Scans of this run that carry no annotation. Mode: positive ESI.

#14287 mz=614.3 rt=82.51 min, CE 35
tall, >33%: [597.2	596.1	568.2]
medium, 8-33%: [590.9	582.8	573.4	555.4	551.2	547.7	540.3	539.3	526.3	500.1	494.5	455.3	442.5	435.3	433.0	371.0	368.3	367.3	361.3	357.3	352.0	335.3	334.1	305.1	253.2]

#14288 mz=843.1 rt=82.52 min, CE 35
tall, >33%: [825.4	824.6	820.0	796.3	781.7	775.4	769.4	713.4	666.3	660.3	481.4]
medium, 8-33%: [806.9	799.1	788.2	782.9	779.5	768.6	762.9	680.5	640.5	620.5	565.6	540.6	538.1	537.3	479.6	425.5	313.0]

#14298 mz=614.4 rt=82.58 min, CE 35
tall, >33%: [595.7	591.0	480.9	349.5	309.5]
medium, 8-33%: [597.4	591.7	584.4	579.3	573.1	572.4	555.3	553.4	494.6	483.6	452.5	434.6	426.2	420.2	415.1	407.4	385.4	383.3	370.4	307.2	267.1	252.0	233.5]

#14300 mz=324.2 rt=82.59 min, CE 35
tall, >33%: [268.1]

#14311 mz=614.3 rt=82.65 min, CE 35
tall, >33%: [605.4	596.4	595.5	573.4	572.3	568.8	551.0	523.9	522.1	516.5	493.3	472.4	467.0	433.9	384.2	352.1	255.2]
medium, 8-33%: [580.4	579.2	568.0	559.7	547.2	543.9	538.4	512.0	485.2	405.6	336.3]

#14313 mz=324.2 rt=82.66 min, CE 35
tall, >33%: [268.1]

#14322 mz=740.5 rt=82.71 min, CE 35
tall, >33%: [599.5]

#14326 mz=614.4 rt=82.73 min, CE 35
tall, >33%: [597.1	596.3	595.4	577.2	560.7	547.2	338.7]
medium, 8-33%: [606.5	604.7	586.9	582.3	575.1	572.3	567.7	553.8	551.6	484.6	458.2	437.5	409.5	406.1	397.8	363.3	352.2	349.4	309.4	306.5	261.5]

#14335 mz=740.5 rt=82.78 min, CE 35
tall, >33%: [599.5]

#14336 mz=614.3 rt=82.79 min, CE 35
tall, >33%: [596.8	596.1	592.8	579.2	570.8	567.8	565.4	334.0]
medium, 8-33%: [613.9	578.1	577.0	566.1	555.5	533.2	525.5	493.2	474.5	433.6	413.4	409.3	408.1	371.2	359.0	321.7	285.2	269.1	265.3	191.0]

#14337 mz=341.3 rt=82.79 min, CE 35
tall, >33%: [325.2]
medium, 8-33%: [324.5	307.2]

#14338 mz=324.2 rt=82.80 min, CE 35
tall, >33%: [268.1]

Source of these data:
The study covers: Daucus carota, Capsicum annuum, Malus pumila, Brassica oleracea var. italica
MS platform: LTQ-FT (Thermo Fisher Scientific)
Sample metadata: tissue: fruit; isolate: KDRI2022_SE62_KP001; organism: Malus pumila
Study: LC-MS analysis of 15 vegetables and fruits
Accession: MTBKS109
